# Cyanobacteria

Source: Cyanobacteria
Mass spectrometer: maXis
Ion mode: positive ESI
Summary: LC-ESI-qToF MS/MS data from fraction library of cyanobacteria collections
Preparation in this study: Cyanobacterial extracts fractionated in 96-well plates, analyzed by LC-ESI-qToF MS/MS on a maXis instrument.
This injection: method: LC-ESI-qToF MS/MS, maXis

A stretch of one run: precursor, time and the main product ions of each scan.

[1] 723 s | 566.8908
mass_to_charge = [130.014,133.091,136.819,149.172,158.148,159.003,169.196,184.936,197.183,227.005,228.007,228.123,264.256,266.022,284.024,295.012,347.260,363.015,364.013,431.020,478.084,480.651,481.009,486.403,506.676,522.660,563.494,564.730]
intensity = [0.06,0.06,0.08,0.05,0.06,0.20,0.06,0.07,0.06,1.00,0.06,0.09,0.07,0.06,0.06,0.23,0.06,0.78,0.11,0.60,0.06,0.07,0.06,0.06,0.08,0.07,0.07,0.09]

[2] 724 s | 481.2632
mass_to_charge = [179.137,261.197,263.199,315.248,334.035,343.247,375.298,397.171,397.251,402.038,441.401,442.404,443.426,478.350,479.360,479.417]
intensity = [0.47,0.54,0.57,0.49,0.52,0.49,0.47,0.55,0.46,0.46,0.60,1.00,0.46,0.45,0.82,0.53]

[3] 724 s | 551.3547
mass_to_charge = [106.102,116.089,122.125,132.122,151.145,159.007,174.180,175.193,184.160,185.177,199.139,203.221,206.206,223.195,259.184,266.023,269.287,282.354,287.216,299.124,328.398,376.193,472.482,479.377,481.379,482.381,485.388,492.674,503.353,508.668,548.635,548.711,549.006,549.417,549.648,549.708]
intensity = [0.38,0.31,0.37,0.27,0.27,0.27,0.27,0.30,0.29,0.25,0.27,0.25,0.32,0.33,0.27,0.39,0.26,0.25,0.28,0.26,0.30,0.36,0.29,0.25,1.00,0.33,0.26,0.58,0.34,0.78,0.78,0.29,0.34,0.30,0.27,0.43]

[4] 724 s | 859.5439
mass_to_charge = [130.021,158.062,159.000,174.992,216.968,227.008,229.143,295.024,295.192,334.021,338.276,366.397,383.225,442.404,448.007,500.031,508.671,527.844,554.421,560.007,567.053,571.032,592.395,605.665,630.592,703.056,703.996,720.003,721.244,788.028,790.755,855.429,856.417,857.411,857.763,857.888]
intensity = [0.58,0.39,0.41,0.40,0.32,1.00,0.44,0.33,0.32,0.32,0.33,0.32,0.33,0.31,0.29,0.30,0.36,0.36,0.42,0.41,0.30,0.35,0.30,0.37,0.39,0.41,0.41,0.32,0.29,0.40,0.32,0.37,0.45,0.37,0.30,0.43]

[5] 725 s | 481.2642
mass_to_charge = [136.142,201.121,254.215,256.324,289.200,294.156,315.230,317.152,329.211,341.244,345.279,374.315,380.301,393.238,441.402,442.404,478.392,479.358,479.400,479.474,479.651]
intensity = [0.62,0.51,1.00,0.78,0.66,0.66,0.56,0.54,0.53,0.63,0.62,0.62,0.68,0.54,1.00,0.90,0.57,0.46,0.38,0.63,0.88]

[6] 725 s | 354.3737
mass_to_charge = [109.132,187.102,216.973,227.001,245.167,265.237,279.154,299.947,309.289,319.147,321.313,322.756,343.188,352.376]
intensity = [1.00,0.64,0.72,0.72,0.62,0.67,0.66,0.69,0.84,0.71,0.62,0.76,0.74,0.64]

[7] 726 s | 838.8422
mass_to_charge = [131.164,158.930,158.961,173.083,176.977,197.979,226.949,252.964,263.231,265.962,271.175,294.938,362.925,424.303,430.500,430.910,431.917,452.508,488.875,494.551,498.891,527.810,566.886,634.872,669.481,702.859,703.863,746.180,757.723,770.822,772.476,772.604,773.799,780.541,799.971,836.508]
intensity = [0.05,0.04,0.07,0.05,0.04,0.06,1.00,0.04,0.04,0.08,0.04,0.04,0.20,0.04,0.04,0.09,0.05,0.04,0.04,0.05,0.15,0.05,0.14,0.09,0.04,0.15,0.09,0.04,0.04,0.07,0.07,0.05,0.04,0.05,0.04,0.07]

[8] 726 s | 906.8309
mass_to_charge = [126.137,129.988,158.962,185.150,226.949,265.962,270.982,294.937,355.276,362.918,371.164,430.914,437.189,455.914,492.248,494.564,503.251,519.233,520.241,521.240,566.894,593.270,634.866,638.940,702.860,770.853,825.521,829.500,835.668,838.832,853.639,874.013,886.547,902.669,903.554,904.562]
intensity = [0.09,0.09,0.15,0.09,1.00,0.13,0.09,0.13,0.09,0.35,0.11,0.34,0.10,0.09,0.09,0.13,0.12,0.10,0.15,0.08,0.11,0.13,0.24,0.09,0.22,0.27,0.10,0.10,0.09,0.12,0.08,0.09,0.09,0.10,0.60,0.51]

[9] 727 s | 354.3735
mass_to_charge = [129.982,187.050,189.070,216.920,226.944,229.026,235.117,261.976,283.190,285.300,336.364,339.288,352.150,352.229,354.370]
intensity = [0.12,0.17,0.08,0.10,0.10,0.10,0.08,0.10,0.08,0.08,0.08,0.10,0.09,0.07,1.00]

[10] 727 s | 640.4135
mass_to_charge = [108.082,134.077,163.146,226.949,232.066,235.001,235.050,259.123,282.299,341.248,355.277,356.222,362.928,364.929,369.303,379.912,401.930,430.908,470.948,473.209,505.423,544.287,553.286,556.375,569.309,569.451,570.313,570.391,618.395,619.465,637.374,637.422,637.924,638.479,638.691,640.407]
intensity = [0.16,0.13,0.14,0.16,0.13,0.11,0.11,0.16,0.12,0.13,0.15,0.11,0.21,0.14,0.12,0.15,0.14,0.11,0.20,0.12,0.11,0.11,0.12,0.12,0.18,0.13,0.16,0.11,0.12,0.12,0.11,0.11,0.12,0.16,0.20,1.00]

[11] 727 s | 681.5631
mass_to_charge = [118.043,127.040,158.963,226.947,236.049,276.130,280.150,285.159,286.182,287.189,289.129,307.978,328.213,362.930,443.924,445.961,447.900,473.188,490.531,495.262,514.231,518.577,551.321,593.523,598.333,607.393,613.339,615.413,618.366,638.572,661.426,663.441,673.886,678.486,679.476,681.559]
intensity = [0.12,0.10,0.10,0.55,0.10,0.11,0.10,0.09,0.10,0.10,0.10,0.09,0.10,0.09,0.13,0.10,0.10,0.10,0.09,0.14,0.09,0.10,0.10,0.09,0.09,0.10,0.18,0.09,0.09,0.10,0.09,0.14,0.10,0.19,0.13,1.00]

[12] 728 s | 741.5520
mass_to_charge = [130.019,159.001,198.025,227.007,230.250,266.024,284.325,299.282,302.261,313.239,323.338,327.140,352.980,365.281,374.033,431.015,446.991,455.413,456.939,457.271,470.037,473.043,473.225,488.977,502.343,521.669,559.389,567.056,570.474,583.493,606.037,664.632,667.087,737.699,739.747,739.852]
intensity = [0.33,0.45,0.20,1.00,0.15,0.37,0.19,0.18,0.16,0.16,0.15,0.18,0.15,0.16,0.16,0.31,0.16,0.17,0.18,0.15,0.30,0.17,0.15,0.17,0.18,0.22,0.15,0.15,0.15,0.16,0.28,0.18,0.15,0.25,0.64,0.28]

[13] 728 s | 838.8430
mass_to_charge = [133.022,159.001,163.094,169.125,173.114,176.002,227.005,266.032,275.143,293.027,295.008,363.012,369.283,403.031,431.017,470.031,495.097,499.017,500.025,537.568,550.722,567.027,568.020,569.020,580.055,629.086,635.030,636.040,671.686,686.605,703.032,721.760,771.680,825.717,836.779,837.253]
intensity = [0.06,0.33,0.06,0.07,0.06,0.06,1.00,0.14,0.06,0.07,0.06,0.19,0.06,0.06,0.27,0.06,0.06,0.15,0.09,0.06,0.07,0.27,0.08,0.10,0.06,0.06,0.27,0.06,0.06,0.06,0.30,0.06,0.09,0.11,0.06,0.06]

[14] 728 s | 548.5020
mass_to_charge = [135.145,142.017,166.138,199.141,218.147,227.006,239.228,241.261,259.174,275.176,280.328,296.362,298.989,303.175,314.996,336.326,349.269,369.309,372.253,374.372,398.135,405.092,426.324,431.018,460.483,467.376,481.374,482.377,483.373,503.360,545.447,545.496,546.245,546.419,546.468]
intensity = [0.28,0.25,0.24,0.24,0.23,0.41,0.27,0.24,0.45,0.29,0.23,0.26,0.25,0.23,0.23,0.27,0.26,0.23,0.25,0.23,0.24,0.24,0.23,0.33,0.47,0.23,1.00,0.54,0.25,0.27,0.23,0.37,0.28,0.28,0.33]

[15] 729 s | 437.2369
mass_to_charge = [163.075,184.978,185.981,301.318,315.260,371.342,414.318,434.499,435.408,435.490]
intensity = [0.56,0.74,0.42,0.82,0.41,0.37,0.57,0.41,0.33,1.00]

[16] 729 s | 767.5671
mass_to_charge = [108.133,159.041,198.062,199.224,227.060,228.070,238.062,249.298,266.096,277.289,285.214,291.298,295.077,321.018,337.095,337.260,363.102,389.434,427.411,430.094,431.122,469.127,473.718,494.799,499.142,500.144,535.841,559.106,567.170,611.120,635.176,635.297,703.208,745.962,763.919]
intensity = [0.08,0.23,0.08,0.08,1.00,0.08,0.08,0.07,0.07,0.07,0.09,0.09,0.08,0.10,0.09,0.08,0.35,0.08,0.07,0.08,0.59,0.09,0.09,0.08,0.39,0.14,0.08,0.07,0.09,0.08,0.21,0.08,0.11,0.08,0.07]

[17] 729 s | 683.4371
mass_to_charge = [122.157,134.044,159.038,213.210,227.054,230.224,249.226,279.145,289.260,310.369,345.184,402.127,426.490,431.115,437.437,439.403,442.423,447.508,448.121,479.542,487.561,489.101,499.146,515.218,551.600,612.592,613.647,614.545,614.626,617.238,635.181,639.554,665.795,680.796,681.740,681.896]
intensity = [0.20,0.13,0.28,0.17,0.39,0.12,0.13,0.21,0.13,0.14,0.12,0.12,0.12,0.31,0.13,0.29,0.15,0.13,0.13,0.14,0.15,0.13,0.17,0.12,0.12,0.15,0.36,0.20,0.14,0.15,0.13,0.13,0.13,0.13,0.42,1.00]

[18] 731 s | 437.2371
mass_to_charge = [72.067,121.088,159.045,163.154,169.208,173.156,184.978,185.975,192.213,227.060,301.320,305.120,319.000,322.013,377.450,409.412,434.274,434.406,434.452,434.492,434.527,435.403,435.439,435.511]
intensity = [0.71,0.55,0.53,0.59,0.70,0.51,0.51,0.46,0.74,1.00,0.57,0.53,0.53,0.57,0.58,0.46,0.58,0.50,0.46,0.51,0.74,0.54,0.68,0.51]

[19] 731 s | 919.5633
mass_to_charge = [227.060,244.058,256.057,266.087,280.316,287.083,301.359,327.025,351.217,363.102,491.375,503.486,504.490,505.483,516.022,520.493,521.507,530.478,531.489,553.602,559.496,563.534,590.576,591.550,592.566,607.547,608.544,609.539,635.197,652.183,653.605,816.982,824.927,832.931,901.986,917.988]
intensity = [0.18,0.10,0.06,0.11,0.07,0.06,0.06,0.08,0.06,0.06,0.07,1.00,0.39,0.10,0.07,0.08,0.10,0.06,0.10,0.06,0.08,0.08,0.06,0.11,0.06,0.27,0.10,0.10,0.06,0.07,0.10,0.06,0.06,0.06,0.10,0.08]

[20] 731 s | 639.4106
mass_to_charge = [108.134,122.148,130.051,131.046,139.101,159.035,163.080,198.066,200.205,207.194,215.202,227.058,228.057,266.088,305.283,334.110,363.104,371.343,375.349,375.380,383.461,402.128,403.137,553.544,557.531,569.584,569.756,570.579,571.602,597.500,602.508,620.684,635.980,636.714,637.515,637.561]
intensity = [0.59,0.53,0.50,0.48,0.56,0.96,0.56,0.69,0.50,0.48,0.66,0.62,0.53,0.96,0.60,0.50,0.59,0.83,0.54,0.55,0.54,0.49,0.48,0.59,0.50,1.00,0.50,0.56,0.66,0.48,0.64,0.53,0.50,0.48,0.49,0.56]

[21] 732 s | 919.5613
mass_to_charge = [159.001,227.005,244.002,257.163,363.011,365.323,375.043,431.021,470.403,494.672,499.030,503.364,504.367,505.376,506.367,515.882,520.377,529.361,536.399,545.383,567.028,580.395,581.411,589.379,591.396,592.408,606.076,607.400,608.400,624.363,785.707,824.723,832.760,852.518,901.758,917.921]
intensity = [0.12,0.47,0.07,0.11,0.12,0.08,0.07,0.13,0.06,0.06,0.07,1.00,0.44,0.16,0.07,0.08,0.19,0.06,0.09,0.07,0.09,0.06,0.09,0.06,0.07,0.09,0.07,0.26,0.14,0.06,0.06,0.07,0.06,0.08,0.07,0.06]

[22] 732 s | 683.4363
mass_to_charge = [131.114,159.002,227.004,238.278,248.252,249.244,292.319,297.347,325.142,327.068,345.275,361.328,363.018,380.009,399.471,402.039,409.093,478.968,481.052,483.133,522.798,536.568,546.616,549.090,551.453,594.911,597.210,613.479,615.117,619.548,649.064,664.633,680.517,681.068,681.576,681.728]
intensity = [0.12,0.22,0.15,0.14,0.13,0.14,0.16,0.13,0.12,0.13,0.13,0.15,0.15,0.12,0.18,0.15,0.14,0.13,0.15,0.17,0.14,0.13,0.12,0.16,0.14,0.13,0.16,0.45,0.16,0.14,0.13,0.13,0.18,0.17,0.20,1.00]

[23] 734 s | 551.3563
mass_to_charge = [121.124,133.131,159.001,176.195,185.176,189.208,198.017,231.136,265.208,270.305,276.195,282.339,298.367,311.375,333.290,340.333,351.252,411.048,465.371,481.379,482.372,490.657,491.565,492.653,492.691,493.669,503.373,504.613,508.663,548.631,548.708,548.997,549.377,549.449,549.628,549.827]
intensity = [0.34,0.33,0.53,0.40,0.37,0.34,0.35,0.34,0.34,0.34,0.40,0.33,0.34,0.40,0.40,0.32,0.35,0.34,0.40,1.00,0.48,0.34,0.36,0.52,0.38,0.32,0.34,0.34,0.32,0.69,0.63,0.52,0.47,0.71,0.63,0.32]

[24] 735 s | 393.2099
mass_to_charge = [135.155,149.098,159.039,172.196,212.240,221.951,226.101,227.064,255.007,278.320,324.165,343.370,358.933,375.346,391.382]
intensity = [0.36,0.52,1.00,0.36,0.39,0.44,0.35,0.44,0.50,0.45,0.59,0.44,0.45,0.48,0.79]

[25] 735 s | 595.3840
mass_to_charge = [109.149,159.039,184.977,227.062,252.999,253.192,260.280,266.096,273.101,295.076,331.337,349.376,363.102,373.143,390.029,391.318,392.104,393.198,396.462,431.122,482.768,509.519,511.816,525.542,526.545,538.849,550.945,553.710,587.411,591.791,592.773,592.942,593.565,593.782,593.875]
intensity = [0.29,0.45,0.27,0.30,0.24,0.33,0.26,0.27,0.30,0.27,0.48,0.28,0.43,0.28,0.29,0.25,0.28,0.27,0.26,0.27,0.25,0.24,0.30,1.00,0.38,0.42,0.38,0.26,0.28,0.66,0.73,0.23,0.23,0.45,0.36]

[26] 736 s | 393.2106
mass_to_charge = [130.054,159.036,225.225,227.060,257.084,301.086,324.327,326.234,331.378,349.261,355.378,362.370,390.338,390.456,390.995,391.212,391.342,391.387]
intensity = [0.58,1.00,0.73,0.41,0.42,0.41,0.41,0.45,0.47,0.48,0.53,0.44,0.45,0.62,0.40,0.67,0.40,0.85]

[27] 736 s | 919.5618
mass_to_charge = [159.042,227.062,228.289,363.102,431.112,470.163,488.467,499.146,503.486,504.491,505.488,537.505,547.503,555.699,563.538,565.509,566.514,578.482,580.528,589.539,591.548,607.548,608.548,651.590,786.917,813.913,831.927,832.945,857.935,858.939,873.968,886.971,899.966,900.980,902.986,917.985]
intensity = [0.10,0.17,0.06,0.07,0.10,0.06,0.06,0.06,1.00,0.71,0.08,0.06,0.07,0.07,0.06,0.11,0.14,0.06,0.07,0.06,0.11,0.19,0.24,0.07,0.07,0.11,0.09,0.06,0.08,0.07,0.07,0.07,0.07,0.07,0.09,0.73]

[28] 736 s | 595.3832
mass_to_charge = [159.037,185.972,198.070,201.043,218.192,223.273,227.059,247.222,271.108,273.266,314.327,334.108,345.358,363.092,367.313,373.212,387.159,389.041,390.039,423.088,464.722,493.803,506.794,508.611,515.336,517.716,525.540,526.541,531.619,536.809,551.865,553.729,565.152,592.776,593.640,593.783]
intensity = [0.68,0.30,0.29,0.30,0.34,0.42,1.00,0.31,0.26,0.36,0.31,0.27,0.28,0.46,0.31,0.27,0.27,0.28,0.33,0.33,0.28,0.45,0.27,0.27,0.29,0.28,0.36,0.56,0.27,0.32,0.53,0.27,0.38,0.29,0.44,0.34]

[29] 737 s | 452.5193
mass_to_charge = [159.038,287.168,319.057,351.307,351.370,363.360,372.359,385.437,413.459,449.950,450.474,450.505]
intensity = [0.73,0.88,0.84,0.90,0.94,0.84,0.73,0.94,0.82,0.96,1.00,0.88]

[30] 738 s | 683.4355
mass_to_charge = [122.157,141.121,159.042,222.091,227.060,228.250,231.192,242.283,347.274,363.100,364.355,396.118,431.129,466.763,475.149,483.184,505.737,520.837,551.600,567.171,613.637,614.624,614.655,617.658,617.831,635.202,636.175,637.989,666.752,680.817,681.071,681.254,681.710,681.749,681.786,681.891]
intensity = [0.28,0.21,0.21,0.30,0.46,0.22,0.20,0.19,0.19,0.26,0.19,0.26,0.25,0.25,0.22,0.20,0.24,0.19,0.26,0.29,0.44,0.19,0.21,0.19,0.19,0.20,0.19,0.20,0.19,0.22,0.22,0.28,0.20,0.23,0.24,1.00]

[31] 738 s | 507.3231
mass_to_charge = [98.079,130.095,227.058,233.085,275.224,285.278,305.124,307.043,400.444,419.440,421.481,422.429,435.429,437.448,438.453,441.513,459.445,459.506,465.195,475.531,492.462,492.793,493.713,493.748,493.779,497.063,504.762,504.806,505.534]
intensity = [0.31,0.40,0.68,0.30,0.25,0.26,0.45,0.27,0.34,0.25,0.32,0.24,0.34,1.00,0.35,0.74,0.25,0.24,0.26,0.30,0.29,0.28,0.29,0.56,0.34,0.29,0.52,0.36,0.30]

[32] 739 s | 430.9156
mass_to_charge = [99.069,103.063,133.121,157.023,158.997,176.021,212.107,226.952,227.005,228.012,229.013,243.170,250.219,295.014,295.099,311.365,375.294,415.371,428.335,428.409,429.277,429.316,429.344,429.383]
intensity = [0.06,0.05,0.06,0.06,0.16,0.06,0.05,0.06,1.00,0.06,0.08,0.05,0.05,0.04,0.05,0.09,0.06,0.06,0.05,0.08,0.04,0.05,0.06,0.04]

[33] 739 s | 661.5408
mass_to_charge = [107.999,159.001,183.010,227.005,230.982,243.999,249.974,252.937,257.032,266.029,271.045,310.378,363.005,402.040,439.298,459.279,461.025,461.868,462.043,470.053,483.010,490.515,495.373,496.379,524.946,525.406,570.969,590.559,593.674,607.542,628.548,632.692,657.509,658.531,659.531,659.675]
intensity = [0.29,0.34,0.32,1.00,0.25,0.34,0.32,0.25,0.28,0.25,0.27,0.42,0.59,0.25,0.29,0.29,0.28,0.27,0.27,0.27,0.24,0.25,0.28,0.27,0.27,0.25,0.25,0.29,0.23,0.24,0.27,0.25,0.25,0.65,0.67,0.26]

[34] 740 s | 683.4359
mass_to_charge = [122.121,135.032,150.158,159.002,186.126,208.996,227.007,244.002,257.025,257.214,266.026,287.223,297.357,352.929,363.012,375.286,415.442,419.321,431.013,461.154,468.505,525.413,548.479,551.457,563.082,569.681,575.573,597.473,611.479,613.494,640.789,679.657,680.650,680.733,681.575,681.725]
intensity = [0.19,0.18,0.14,0.23,0.14,0.15,0.18,0.16,0.18,0.17,0.20,0.17,0.21,0.16,0.26,0.18,0.17,0.15,0.33,0.18,0.17,0.18,0.15,0.15,0.17,0.16,0.15,0.18,0.14,0.48,0.18,0.16,0.30,0.23,0.22,1.00]

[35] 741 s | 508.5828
mass_to_charge = [124.839,133.119,135.041,142.107,155.108,171.109,187.137,215.142,257.325,268.756,292.190,309.194,344.280,385.242,417.863,437.348,439.248,441.408,442.389,450.158,469.443,492.667,505.459,506.461,506.602,506.864]
intensity = [0.37,0.48,0.35,0.47,0.42,0.35,0.42,0.41,0.57,0.37,0.45,0.42,0.42,0.45,0.52,0.35,0.36,0.46,0.39,0.35,0.39,1.00,0.58,0.40,0.49,0.51]

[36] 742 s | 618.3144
mass_to_charge = [299.096,315.132,316.135,317.131,333.146,334.150,335.146,521.348,522.351,523.347,524.353,562.384,577.424,578.429,579.428,580.429,615.493]
intensity = [0.07,1.00,0.13,0.38,0.55,0.07,0.23,0.60,0.19,0.30,0.06,0.05,0.55,0.21,0.26,0.10,0.05]

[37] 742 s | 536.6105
mass_to_charge = [102.918,119.108,121.130,128.092,145.138,150.136,157.130,159.005,190.936,199.195,227.009,243.263,243.999,245.853,256.319,266.022,269.047,280.346,281.293,289.281,305.304,318.865,334.039,344.221,359.363,361.271,400.416,401.104,405.241,444.481,445.484,454.930,493.671,533.445,534.688,534.739]
intensity = [0.32,0.27,0.34,0.41,0.29,0.37,0.26,0.88,0.38,0.30,0.61,0.29,0.37,0.27,0.26,1.00,0.36,0.29,0.26,0.28,0.28,0.45,0.38,0.26,0.32,0.28,0.36,0.26,0.27,0.28,0.26,0.28,0.37,0.27,0.52,0.34]

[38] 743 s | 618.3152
mass_to_charge = [315.057,316.061,317.054,318.060,333.067,335.066,521.225,522.227,523.223,524.227,562.250,563.251,564.250,577.288,578.290,579.286,580.287,581.290,618.312]
intensity = [0.54,0.09,0.28,0.04,0.35,0.13,0.73,0.26,0.34,0.07,0.13,0.05,0.07,1.00,0.46,0.43,0.14,0.05,0.05]

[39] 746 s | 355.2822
mass_to_charge = [187.078,231.798,353.200,353.264,355.280]
intensity = [0.05,0.06,0.07,0.04,1.00]

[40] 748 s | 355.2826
mass_to_charge = [84.884,158.966,187.054,191.242,202.209,205.072,216.921,227.962,285.143,288.690,315.991,340.191,353.197,353.268,355.280]
intensity = [0.06,0.05,0.11,0.06,0.06,0.05,0.06,0.07,0.07,0.07,0.05,0.06,0.05,0.10,1.00]

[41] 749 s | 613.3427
mass_to_charge = [226.954,231.117,280.068,282.309,303.200,319.241,333.064,338.968,347.136,360.330,389.171,398.830,406.061,407.097,417.352,428.258,430.908,432.317,434.803,437.484,505.963,507.567,512.254,522.772,545.494,566.915,571.428,572.573,577.267,588.900,609.355,609.669,610.367,610.502,611.344,613.341]
intensity = [0.05,0.06,0.06,0.10,0.05,0.07,0.07,0.06,0.07,0.05,0.06,0.07,0.05,0.05,0.06,0.05,0.14,0.08,0.06,0.05,0.05,0.05,0.07,0.07,0.08,0.06,0.07,0.08,0.06,0.09,0.06,0.06,0.11,0.08,0.07,1.00]

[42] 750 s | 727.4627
mass_to_charge = [125.065,184.886,200.952,219.176,226.952,242.926,262.101,289.084,299.191,344.835,362.931,378.911,406.886,430.923,447.218,457.015,466.525,492.063,494.569,524.836,556.879,589.874,592.819,593.859,594.933,657.367,659.374,685.434,686.444,692.805,695.479,723.576,724.580,725.418,725.602,727.460]
intensity = [0.07,0.05,0.05,0.06,0.21,0.05,0.05,0.05,0.06,0.05,0.11,0.06,0.05,0.06,0.05,0.06,0.08,0.05,0.06,0.11,0.06,0.06,0.08,0.06,0.05,0.07,0.06,0.35,0.06,0.05,0.06,0.09,0.07,0.07,0.08,1.00]
